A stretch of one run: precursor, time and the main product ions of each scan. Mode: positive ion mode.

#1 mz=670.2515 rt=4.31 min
{"mz": [207.0673, 301.0352, 291.1744, 428.0793, 287.9778, 303.0305, 222.1137, 357.0446, 206.0611, 355.0452],
 "intensity": [999, 774, 546, 472, 437, 379, 360, 355, 315, 313]}

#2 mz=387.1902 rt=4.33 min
{"mz": [194.0958, 179.0742, 195.1001, 167.0928, 195.1262, 268.1581, 361.1363, 169.1873, 138.1294, 324.9354],
 "intensity": [999, 170, 129, 81, 74, 70, 70, 69, 64, 64]}

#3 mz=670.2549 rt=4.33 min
{"mz": [207.0682, 303.0325, 301.0315, 206.0612, 291.1700, 285.9877, 225.1612, 426.0775, 383.0401, 208.0696],
 "intensity": [999, 521, 440, 276, 241, 222, 211, 196, 192, 185]}

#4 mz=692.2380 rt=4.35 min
{"mz": [390.1962, 649.1842, 391.2114, 450.9622, 692.2294, 660.2061, 208.0913, 304.1599, 495.5592, 648.1693],
 "intensity": [999, 374, 308, 284, 260, 241, 237, 237, 223, 223]}

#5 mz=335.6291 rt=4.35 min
{"mz": [207.0902, 207.0639, 178.0614, 192.0764, 196.0992, 221.1098, 222.1152, 165.0834, 225.1644, 206.0614],
 "intensity": [999, 742, 622, 550, 467, 455, 419, 389, 371, 359]}

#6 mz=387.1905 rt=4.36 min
{"mz": [194.0954, 330.1510, 121.0350, 194.9912, 213.0907, 215.1030, 240.8894, 325.2619, 95.0669, 250.9860],
 "intensity": [999, 381, 357, 321, 321, 303, 303, 297, 291, 272]}

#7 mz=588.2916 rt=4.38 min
{"mz": [263.0826, 235.0830, 209.1286, 211.1484, 181.1324, 236.1006, 291.1719, 237.1029, 153.1429, 360.1298],
 "intensity": [999, 672, 620, 388, 383, 360, 360, 346, 294, 275]}

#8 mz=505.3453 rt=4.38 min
{"mz": [185.0466, 404.1387, 172.9434, 276.7980, 280.0359, 262.8073, 419.2005, 183.1078, 236.2933, 275.2902],
 "intensity": [999, 999, 963, 928, 910, 821, 821, 803, 749, 749]}

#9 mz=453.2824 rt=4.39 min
{"mz": [230.1913, 146.0955, 160.1143, 214.9277, 118.0757, 67.0703, 172.1103, 101.9499, 258.9113, 158.0934],
 "intensity": [999, 320, 203, 192, 185, 171, 171, 167, 160, 149]}

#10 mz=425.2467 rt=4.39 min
{"mz": [230.1868, 158.9679, 299.0493, 234.0287, 293.1553, 69.9498, 183.1536, 160.1168, 265.1452, 195.9901],
 "intensity": [999, 307, 296, 290, 290, 284, 284, 278, 278, 272]}

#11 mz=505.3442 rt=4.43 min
{"mz": [186.0933, 458.0738, 385.1738, 323.1334, 277.1660, 458.1718, 200.0625, 224.0505, 210.9116, 170.0921],
 "intensity": [999, 863, 832, 802, 772, 772, 756, 756, 742, 711]}

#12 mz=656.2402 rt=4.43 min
{"mz": [303.0325, 301.0339, 207.0692, 206.0610, 383.0372, 385.0376, 291.1701, 331.0324, 285.9795, 348.0480],
 "intensity": [999, 952, 517, 473, 426, 391, 388, 344, 326, 323]}

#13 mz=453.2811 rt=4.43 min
{"mz": [230.1898, 228.1790, 203.1654, 374.8537, 335.1970, 429.4131, 231.1969, 162.1279, 168.9545, 236.0856],
 "intensity": [999, 386, 269, 243, 235, 235, 222, 214, 206, 197]}

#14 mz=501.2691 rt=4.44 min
{"mz": [224.1393, 260.1646, 242.1568, 259.1826, 168.0820, 158.0981, 106.0662, 164.0647, 219.1148, 174.1156],
 "intensity": [999, 854, 844, 654, 627, 608, 518, 518, 509, 490]}

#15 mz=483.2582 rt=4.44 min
{"mz": [242.1528, 214.1589, 186.0917, 259.1832, 130.0675, 168.0831, 158.0980, 204.1007, 260.1708, 199.0957],
 "intensity": [999, 748, 597, 575, 525, 493, 481, 468, 446, 408]}

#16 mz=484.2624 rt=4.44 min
{"mz": [242.1540, 259.1807, 186.0911, 214.1595, 158.0964, 224.1443, 184.1127, 243.1581, 260.1747, 204.1012],
 "intensity": [999, 887, 668, 492, 422, 422, 352, 349, 279, 276]}

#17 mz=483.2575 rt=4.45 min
{"mz": [242.1538, 186.0932, 214.1583, 224.1467, 158.0968, 179.0718, 181.0829, 170.0984, 259.1871, 198.1149],
 "intensity": [999, 833, 615, 452, 448, 448, 431, 410, 380, 363]}

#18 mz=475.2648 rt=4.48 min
{"mz": [230.1912, 146.0976, 174.1260, 231.1902, 184.0058, 173.1137, 325.8508, 121.1208, 329.9052, 183.0540],
 "intensity": [999, 459, 354, 268, 239, 205, 183, 179, 179, 175]}

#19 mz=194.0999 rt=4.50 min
{"mz": [152.0603, 192.0796, 165.0697, 179.0704, 167.0749, 178.0644, 140.0429, 153.0699, 115.0589, 150.0466],
 "intensity": [999, 718, 591, 552, 543, 407, 355, 355, 285, 250]}

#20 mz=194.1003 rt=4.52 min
{"mz": [152.0624, 192.0814, 179.0715, 165.0694, 166.0740, 153.0666, 178.0646, 128.0660, 151.0577, 115.0533],
 "intensity": [999, 624, 440, 417, 414, 364, 317, 312, 205, 202]}

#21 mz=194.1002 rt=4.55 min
{"mz": [194.0966, 152.0627, 165.0700, 176.0597, 192.0788, 167.0761, 153.0687, 151.0522, 155.0602, 179.0703],
 "intensity": [999, 742, 297, 239, 212, 183, 162, 140, 130, 127]}

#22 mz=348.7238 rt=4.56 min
{"mz": [176.1047, 144.0806, 325.1902, 238.1204, 240.1548, 157.0891, 156.0929, 277.1460, 154.9982, 181.0936],
 "intensity": [999, 941, 864, 577, 519, 509, 500, 490, 480, 480]}

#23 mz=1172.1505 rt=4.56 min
{"mz": [251.1228, 252.1231, 254.1554, 943.9712, 811.8282, 532.7671, 821.0295, 630.7936, 908.7825, 267.9333],
 "intensity": [999, 402, 293, 263, 252, 216, 206, 201, 196, 190]}

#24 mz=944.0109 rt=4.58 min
{"mz": [209.7710, 176.2067, 449.0911, 755.2614, 769.2734, 309.0785, 240.9262, 410.8276, 418.2513, 685.7667],
 "intensity": [999, 963, 910, 821, 767, 731, 714, 714, 714, 714]}

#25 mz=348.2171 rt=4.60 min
{"mz": [176.1067, 158.0966, 167.1023, 144.0784, 282.1513, 327.2116, 203.1112, 172.1094, 146.0978, 339.2057],
 "intensity": [999, 601, 422, 364, 359, 335, 325, 296, 276, 276]}

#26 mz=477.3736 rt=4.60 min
{"mz": [250.1775, 251.1797, 230.1898, 247.1287, 288.9922, 332.1100, 181.1282, 418.2025, 462.2314, 302.1478],
 "intensity": [999, 123, 114, 92, 84, 82, 80, 79, 77, 73]}

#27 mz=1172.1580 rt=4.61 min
{"mz": [251.1260, 250.1778, 253.1344, 235.8987, 944.9903, 96.0200, 252.1348, 726.0463, 706.4346, 862.9356],
 "intensity": [999, 360, 336, 250, 233, 188, 188, 188, 172, 168]}

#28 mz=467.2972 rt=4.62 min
{"mz": [244.2057, 245.2100, 162.1297, 174.1283, 163.1332, 132.0793, 172.1127, 173.1149, 159.0936, 118.0659],
 "intensity": [999, 198, 135, 92, 79, 54, 42, 37, 31, 29]}

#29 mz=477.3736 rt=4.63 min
{"mz": [250.1785, 251.1800, 226.1826, 74.9896, 186.0988, 139.0782, 267.1000, 203.1002, 182.0968, 391.2363],
 "intensity": [999, 263, 146, 134, 118, 115, 113, 108, 106, 101]}

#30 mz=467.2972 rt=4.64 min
{"mz": [244.2056, 245.2085, 174.1300, 162.1313, 186.0918, 173.1189, 159.1047, 180.0719, 94.0913, 151.1005],
 "intensity": [999, 227, 175, 160, 143, 126, 91, 86, 82, 82]}

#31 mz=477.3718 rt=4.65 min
{"mz": [250.1781, 251.1774, 258.1785, 475.2859, 313.1862, 246.7348, 171.1605, 184.1111, 213.0354, 411.2276],
 "intensity": [999, 361, 206, 198, 144, 136, 131, 123, 118, 118]}

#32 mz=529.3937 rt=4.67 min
{"mz": [140.1425, 529.3893, 483.3799, 481.1241, 218.0816, 140.1715, 252.1759, 268.1871, 306.1812, 98.9855],
 "intensity": [999, 747, 601, 503, 471, 430, 422, 414, 406, 398]}

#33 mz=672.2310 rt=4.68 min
{"mz": [299.0179, 291.1694, 426.0654, 271.9616, 329.0079, 401.0300, 303.0237, 300.0314, 327.0103, 318.0389],
 "intensity": [999, 926, 763, 630, 623, 515, 478, 472, 472, 466]}

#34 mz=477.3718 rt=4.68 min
{"mz": [250.1783, 475.2904, 462.2400, 184.1163, 429.2695, 170.9859, 370.1285, 153.0073, 189.0554, 249.1446],
 "intensity": [999, 252, 207, 195, 188, 184, 180, 165, 165, 165]}

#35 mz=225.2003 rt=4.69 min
{"mz": [143.1183, 195.1026, 210.1248, 225.1965, 121.0616, 149.0922, 101.9510, 171.1024, 177.0936, 184.1110],
 "intensity": [999, 922, 741, 695, 618, 598, 515, 474, 433, 422]}

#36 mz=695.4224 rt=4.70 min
{"mz": [369.2131, 353.2275, 247.1784, 370.2273, 279.1772, 182.0939, 562.2522, 184.1110, 220.1026, 248.1790],
 "intensity": [999, 380, 333, 314, 225, 197, 194, 186, 186, 186]}

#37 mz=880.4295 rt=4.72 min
{"mz": [400.1372, 572.2385, 401.1407, 573.2441, 708.3125, 248.0811, 480.1763, 880.4206, 406.4268, 709.3136],
 "intensity": [999, 432, 414, 305, 285, 178, 137, 115, 111, 110]}

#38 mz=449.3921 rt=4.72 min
{"mz": [225.1943, 143.1183, 226.2015, 329.9088, 160.1194, 304.8770, 133.0861, 228.1414, 230.1884, 339.2098],
 "intensity": [999, 249, 249, 192, 174, 168, 147, 147, 144, 135]}

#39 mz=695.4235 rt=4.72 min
{"mz": [247.1812, 369.2150, 353.2116, 370.2173, 695.4140, 167.0738, 250.1858, 380.9589, 445.0267, 589.3730],
 "intensity": [999, 981, 443, 426, 337, 296, 290, 278, 278, 278]}

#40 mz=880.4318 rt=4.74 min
{"mz": [400.1417, 401.1428, 572.2390, 709.3244, 708.3054, 573.2607, 574.2371, 355.1213, 708.3732, 356.1085],
 "intensity": [999, 304, 184, 164, 161, 159, 106, 105, 96, 93]}

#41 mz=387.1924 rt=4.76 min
{"mz": [194.0972, 195.0992, 180.0748, 241.1461, 151.0616, 294.1330, 131.0870, 127.9185, 146.9631, 184.9576],
 "intensity": [999, 201, 181, 157, 141, 130, 121, 115, 112, 108]}

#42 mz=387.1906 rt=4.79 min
{"mz": [194.0961, 169.0995, 213.1142, 95.0107, 293.0401, 173.1532, 310.0914, 170.9655, 247.9780, 121.0421],
 "intensity": [999, 126, 116, 110, 103, 101, 101, 97, 93, 89]}

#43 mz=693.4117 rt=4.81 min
{"mz": [353.2220, 367.1988, 226.1406, 354.2188, 367.1407, 368.2048, 194.1555, 275.1616, 303.9186, 144.0795],
 "intensity": [999, 454, 212, 212, 198, 192, 185, 185, 185, 172]}

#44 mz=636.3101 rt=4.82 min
{"mz": [226.0978, 254.0285, 293.1862, 197.0085, 294.1833, 211.1370, 94.9524, 401.7658, 302.1413, 278.1641],
 "intensity": [999, 491, 491, 444, 404, 389, 380, 380, 373, 365]}

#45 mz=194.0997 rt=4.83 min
{"mz": [194.0972, 152.0616, 165.0689, 178.0674, 151.0552, 167.0788, 192.0819, 191.0712, 179.0736, 176.0628],
 "intensity": [999, 543, 282, 255, 242, 191, 191, 149, 137, 128]}

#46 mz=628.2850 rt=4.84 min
{"mz": [331.1577, 303.1644, 259.0863, 532.6981, 526.0992, 164.9198, 624.5557, 409.2242, 277.0930, 364.9891],
 "intensity": [999, 464, 440, 315, 303, 291, 256, 244, 238, 238]}

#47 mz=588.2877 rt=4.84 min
{"mz": [263.0821, 237.1015, 264.0851, 235.0874, 236.0853, 296.8302, 211.1463, 211.9591, 317.8209, 360.1258],
 "intensity": [999, 591, 587, 526, 306, 224, 220, 212, 208, 208]}

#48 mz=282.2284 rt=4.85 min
{"mz": [196.1109, 227.1504, 45.9648, 182.1074, 197.1228, 210.1318, 198.1219, 280.1926, 151.0712, 199.1345],
 "intensity": [999, 911, 881, 881, 881, 808, 676, 661, 632, 588]}

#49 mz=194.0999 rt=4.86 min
{"mz": [152.0632, 192.0816, 151.0548, 178.0706, 179.0726, 165.0688, 154.0691, 153.0620, 191.0712, 126.0468],
 "intensity": [999, 625, 482, 413, 366, 339, 301, 293, 262, 247]}

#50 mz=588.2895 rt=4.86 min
{"mz": [263.0807, 237.1008, 235.0918, 211.1458, 180.8448, 419.2337, 333.1996, 373.1795, 244.8972, 339.8298],
 "intensity": [999, 531, 453, 364, 286, 270, 260, 260, 250, 245]}

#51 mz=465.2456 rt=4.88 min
{"mz": [214.1548, 242.1577, 230.1918, 259.1773, 186.0914, 184.1146, 199.0979, 130.0654, 241.1706, 198.1202],
 "intensity": [999, 999, 931, 738, 727, 575, 502, 476, 455, 408]}

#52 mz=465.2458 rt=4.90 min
{"mz": [186.0940, 242.1546, 259.1782, 199.0991, 158.0984, 241.1703, 214.1560, 215.1638, 168.0772, 156.0811],
 "intensity": [999, 706, 470, 467, 445, 439, 430, 330, 299, 283]}

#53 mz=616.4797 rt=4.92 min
{"mz": [175.1411, 505.9671, 129.9908, 442.4857, 175.1227, 291.1754, 404.1947, 455.7547, 251.0931, 604.4462],
 "intensity": [999, 793, 779, 764, 588, 573, 573, 573, 558, 558]}

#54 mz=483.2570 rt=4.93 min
{"mz": [186.0901, 260.1657, 259.1725, 158.0967, 205.0475, 242.1500, 170.1360, 208.1083, 198.0907, 224.1453],
 "intensity": [999, 980, 733, 628, 619, 590, 571, 571, 533, 523]}

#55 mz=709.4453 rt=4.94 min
{"mz": [383.2332, 353.2228, 495.4613, 272.0602, 384.2333, 466.3357, 325.1217, 499.1718, 151.0735, 563.6783],
 "intensity": [999, 496, 377, 371, 352, 352, 339, 333, 327, 308]}

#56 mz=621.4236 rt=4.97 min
{"mz": [312.1422, 619.4011, 428.9843, 275.2046, 500.3293, 511.7774, 235.0966, 295.1026, 223.0834, 237.1081],
 "intensity": [999, 923, 695, 657, 645, 645, 632, 632, 607, 594]}

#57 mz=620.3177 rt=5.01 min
{"mz": [351.4217, 506.7200, 251.0303, 442.1219, 211.1461, 237.0989, 250.0159, 267.1227, 557.2144, 438.8804],
 "intensity": [999, 981, 928, 874, 856, 820, 820, 785, 785, 767]}

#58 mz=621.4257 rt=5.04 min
{"mz": [621.4180, 619.3908, 572.7215, 237.0959, 282.9046, 193.0452, 145.1039, 269.1239, 359.1384, 528.0736],
 "intensity": [999, 432, 411, 383, 340, 326, 319, 319, 312, 312]}

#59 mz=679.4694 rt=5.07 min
{"mz": [494.7399, 426.7939, 460.1035, 638.8622, 677.4644, 626.2630, 542.1752, 350.2548, 330.0100, 490.0276],
 "intensity": [999, 833, 833, 833, 816, 716, 700, 683, 666, 666]}

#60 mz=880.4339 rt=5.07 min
{"mz": [400.1436, 401.1437, 572.2335, 574.2511, 259.0716, 609.8755, 183.1456, 373.1639, 397.7190, 569.0405],
 "intensity": [999, 640, 448, 384, 378, 378, 365, 314, 301, 301]}

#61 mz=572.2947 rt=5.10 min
{"mz": [237.1044, 265.1005, 181.1330, 291.1669, 362.1505, 461.1671, 305.1620, 182.1047, 152.8918, 318.1758],
 "intensity": [999, 647, 426, 368, 342, 331, 305, 294, 284, 279]}

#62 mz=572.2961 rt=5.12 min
{"mz": [237.1015, 181.1337, 265.0952, 153.1380, 291.1700, 209.1270, 238.1063, 152.0713, 222.0791, 362.1519],
 "intensity": [999, 456, 385, 339, 313, 247, 241, 193, 150, 117]}

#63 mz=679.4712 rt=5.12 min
{"mz": [318.0125, 667.7549, 189.0890, 600.2797, 637.9265, 552.3060, 514.9606, 330.1545, 673.5068, 125.0554],
 "intensity": [999, 917, 885, 852, 835, 819, 786, 770, 770, 753]}

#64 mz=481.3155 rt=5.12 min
{"mz": [230.1888, 162.1264, 231.1915, 174.1269, 175.1292, 158.0967, 161.1221, 235.0947, 172.1108, 203.1615],
 "intensity": [999, 289, 242, 160, 105, 103, 90, 87, 74, 67]}

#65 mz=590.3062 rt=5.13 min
{"mz": [237.1029, 362.1481, 291.1698, 265.0977, 181.1367, 209.1284, 249.1011, 282.1238, 266.1006, 363.1546],
 "intensity": [999, 522, 519, 262, 257, 230, 218, 211, 202, 171]}

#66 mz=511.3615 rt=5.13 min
{"mz": [511.3539, 399.2394, 327.2092, 158.0928, 339.2026, 328.2014, 321.1969, 249.1511, 400.2255, 340.2136],
 "intensity": [999, 453, 286, 279, 279, 256, 233, 217, 217, 200]}

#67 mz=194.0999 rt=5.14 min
{"mz": [152.0597, 194.0964, 192.0814, 165.0677, 153.0637, 191.0687, 127.0531, 178.0634, 115.0567, 176.0652],
 "intensity": [999, 986, 367, 338, 335, 332, 288, 234, 218, 215]}

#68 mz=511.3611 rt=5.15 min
{"mz": [339.2087, 511.3580, 327.2104, 340.2040, 400.2418, 210.1260, 276.2024, 145.0821, 352.0150, 428.0364],
 "intensity": [999, 926, 404, 404, 342, 321, 316, 305, 305, 305]}

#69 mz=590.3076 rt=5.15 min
{"mz": [237.1022, 362.1528, 153.1379, 437.1099, 265.0952, 200.2397, 158.0984, 290.9310, 209.1257, 330.1726],
 "intensity": [999, 601, 594, 461, 454, 426, 419, 398, 384, 377]}

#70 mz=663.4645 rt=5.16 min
{"mz": [495.2507, 628.7755, 323.8921, 490.2698, 132.0983, 496.2652, 336.9079, 370.2628, 438.4633, 248.9877],
 "intensity": [999, 636, 555, 535, 515, 484, 474, 474, 474, 464]}

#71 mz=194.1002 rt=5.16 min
{"mz": [178.0617, 152.0594, 153.0665, 166.0696, 103.0562, 179.0732, 176.0614, 151.0532, 165.0725, 191.0676],
 "intensity": [999, 833, 742, 742, 554, 514, 503, 462, 457, 343]}

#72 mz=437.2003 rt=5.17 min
{"mz": [58.0467, 245.0587, 284.9162, 319.1384, 401.3706, 404.0906, 331.1569, 161.0600, 141.1322, 303.1169],
 "intensity": [999, 920, 900, 900, 900, 900, 859, 840, 799, 799]}

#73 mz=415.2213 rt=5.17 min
{"mz": [119.0856, 107.0817, 135.0781, 243.0657, 149.0257, 100.9056, 324.1427, 305.9445, 114.9862, 118.0735],
 "intensity": [999, 315, 188, 169, 165, 162, 162, 159, 156, 156]}

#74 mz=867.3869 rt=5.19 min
{"mz": [453.1657, 454.1687, 455.1654, 437.1841, 244.0098, 385.0052, 643.0789, 346.0505, 453.2271, 456.1803],
 "intensity": [999, 390, 196, 100, 52, 44, 42, 40, 39, 39]}

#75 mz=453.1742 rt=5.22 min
{"mz": [230.1870, 227.1953, 272.9014, 226.2248, 323.2263, 231.1886, 342.2443, 198.9660, 311.9055, 401.9094],
 "intensity": [999, 522, 323, 315, 292, 284, 284, 246, 246, 238]}

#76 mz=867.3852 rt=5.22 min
{"mz": [453.1651, 454.1653, 455.1722, 384.1435, 385.1522, 557.2491, 556.2347, 331.7876, 429.9533, 453.9001],
 "intensity": [999, 359, 111, 98, 77, 69, 52, 45, 45, 45]}

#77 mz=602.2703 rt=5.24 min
{"mz": [277.0587, 295.0778, 374.1228, 296.0755, 346.1198, 278.0676, 294.0891, 211.1439, 291.1711, 174.9412],
 "intensity": [999, 600, 328, 290, 283, 205, 201, 189, 158, 156]}

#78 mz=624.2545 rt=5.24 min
{"mz": [316.0708, 269.1360, 622.4030, 291.1687, 244.9968, 138.0474, 597.3143, 351.1868, 269.1042, 317.0732],
 "intensity": [999, 375, 355, 348, 335, 322, 322, 315, 296, 289]}

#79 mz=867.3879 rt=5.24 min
{"mz": [384.1483, 556.2516, 385.1586, 453.1490, 693.3263, 557.2436, 864.4273, 865.4139, 388.1678, 92.8848],
 "intensity": [999, 290, 268, 250, 228, 194, 163, 163, 160, 148]}

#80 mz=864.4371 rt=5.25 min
{"mz": [385.1477, 556.2451, 384.1417, 864.4261, 557.2650, 692.3208, 318.0838, 298.0593, 331.1646, 524.8359],
 "intensity": [999, 994, 923, 847, 380, 364, 315, 293, 277, 271]}

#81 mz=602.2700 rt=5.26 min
{"mz": [277.0583, 291.1668, 295.0720, 374.1203, 294.0831, 153.1357, 225.0654, 211.1419, 278.0520, 296.0690],
 "intensity": [999, 345, 302, 229, 217, 210, 168, 156, 154, 144]}

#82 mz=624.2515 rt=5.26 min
{"mz": [316.0702, 99.9126, 88.9379, 473.2559, 144.0772, 451.0218, 368.1141, 329.1071, 332.3792, 621.4305],
 "intensity": [999, 697, 666, 624, 614, 593, 583, 562, 541, 500]}

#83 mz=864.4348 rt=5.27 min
{"mz": [556.2446, 384.1410, 557.2560, 446.9816, 489.5435, 568.1345, 430.1230, 744.3796, 454.1635, 385.1410],
 "intensity": [999, 579, 336, 274, 274, 259, 254, 254, 238, 228]}

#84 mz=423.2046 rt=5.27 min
{"mz": [423.2073, 248.8625, 234.8488, 322.1576, 170.9810, 198.9943, 158.9607, 53.9078, 270.8703, 313.2043],
 "intensity": [999, 458, 425, 391, 375, 375, 366, 358, 358, 358]}

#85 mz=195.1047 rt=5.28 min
{"mz": [121.0284, 193.0864, 152.0620, 165.0685, 151.0546, 95.0535, 191.0734, 179.0735, 192.0797, 141.0615],
 "intensity": [999, 753, 744, 618, 521, 451, 348, 344, 325, 256]}

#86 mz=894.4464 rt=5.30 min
{"mz": [414.1554, 586.2563, 415.1591, 291.1604, 587.2692, 614.9537, 370.1482, 588.2710, 572.7975, 484.1944],
 "intensity": [999, 530, 377, 353, 297, 209, 205, 189, 177, 165]}

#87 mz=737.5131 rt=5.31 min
{"mz": [230.1839, 727.0710, 155.9659, 342.8186, 352.7657, 549.2649, 458.8615, 338.9163, 177.9309, 601.7285],
 "intensity": [999, 956, 935, 935, 935, 914, 892, 871, 850, 807]}

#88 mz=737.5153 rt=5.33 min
{"mz": [593.1179, 135.0077, 721.5270, 252.0968, 313.2071, 662.5546, 371.1553, 592.1537, 606.6008, 321.2074],
 "intensity": [999, 881, 881, 861, 764, 764, 744, 744, 725, 705]}

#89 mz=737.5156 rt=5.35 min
{"mz": [300.9284, 213.1112, 735.5061, 246.9227, 201.8004, 389.2509, 638.1183, 698.5812, 687.7763, 140.0893],
 "intensity": [999, 905, 874, 858, 827, 827, 827, 796, 780, 765]}

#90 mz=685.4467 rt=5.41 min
{"mz": [493.7749, 401.2112, 247.0663, 260.8813, 375.1925, 123.0846, 383.3631, 492.7626, 492.9305, 414.7422],
 "intensity": [999, 899, 879, 879, 879, 799, 759, 739, 739, 719]}

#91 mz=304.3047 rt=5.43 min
{"mz": [212.2345, 302.2760, 178.9439, 56.9225, 270.8698, 91.0539, 125.9875, 136.9876, 130.0793, 232.9491],
 "intensity": [999, 295, 238, 216, 216, 211, 189, 189, 180, 172]}

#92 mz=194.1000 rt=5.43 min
{"mz": [194.0991, 152.0612, 165.0690, 166.0821, 178.0720, 93.0536, 186.9439, 180.0698, 121.0878, 179.0686],
 "intensity": [999, 470, 383, 228, 175, 164, 158, 155, 152, 146]}

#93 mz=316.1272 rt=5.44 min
{"mz": [225.0414, 229.0349, 65.0082, 197.0945, 107.0540, 164.9836, 200.1583, 192.0017, 133.0699, 149.0646],
 "intensity": [999, 571, 560, 540, 530, 530, 520, 489, 479, 449]}

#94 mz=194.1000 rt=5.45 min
{"mz": [194.0978, 165.0707, 151.0528, 153.0678, 180.0725, 166.0752, 152.0618, 127.0602, 170.9653, 169.0710],
 "intensity": [999, 393, 280, 277, 242, 228, 207, 196, 175, 172]}

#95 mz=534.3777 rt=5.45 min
{"mz": [230.1900, 231.1940, 189.0528, 274.1441, 174.1269, 288.1604, 373.2428, 374.2502, 275.1502, 162.1278],
 "intensity": [999, 298, 269, 207, 192, 144, 81, 73, 68, 61]}

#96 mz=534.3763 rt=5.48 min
{"mz": [230.1897, 231.1925, 274.1473, 146.1016, 189.0536, 373.2332, 288.1665, 279.9330, 412.9531, 59.0809],
 "intensity": [999, 753, 249, 223, 220, 212, 201, 151, 148, 146]}

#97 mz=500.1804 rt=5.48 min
{"mz": [142.1617, 145.0415, 189.0563, 100.0897, 113.9749, 101.1138, 143.1611, 189.0235, 221.1198, 314.1206],
 "intensity": [999, 254, 250, 240, 236, 227, 213, 204, 204, 190]}

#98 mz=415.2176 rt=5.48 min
{"mz": [133.0670, 134.0670, 302.1414, 123.9917, 105.0677, 119.0858, 350.1618, 113.0567, 154.9983, 262.0724],
 "intensity": [999, 185, 157, 143, 123, 123, 123, 121, 121, 121]}

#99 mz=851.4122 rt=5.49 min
{"mz": [807.9747, 808.0121, 437.1849, 469.9234, 103.0563, 808.9504, 376.8332, 695.1397, 754.0545, 441.2980],
 "intensity": [999, 863, 621, 524, 504, 475, 456, 456, 446, 417]}

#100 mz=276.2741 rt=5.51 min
{"mz": [276.2722, 242.9265, 107.0771, 194.0864, 106.0665, 163.0822, 147.0426, 211.9911, 231.0910, 170.9628],
 "intensity": [999, 768, 571, 571, 538, 494, 450, 428, 428, 417]}

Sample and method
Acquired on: maXis
Preparation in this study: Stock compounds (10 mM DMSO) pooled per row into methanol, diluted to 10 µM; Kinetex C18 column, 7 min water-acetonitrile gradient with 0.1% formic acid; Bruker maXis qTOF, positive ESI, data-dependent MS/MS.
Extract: methanol
Run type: standard
Dose: 10 µM
Data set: NIH Pharmacologically Active Library
Repository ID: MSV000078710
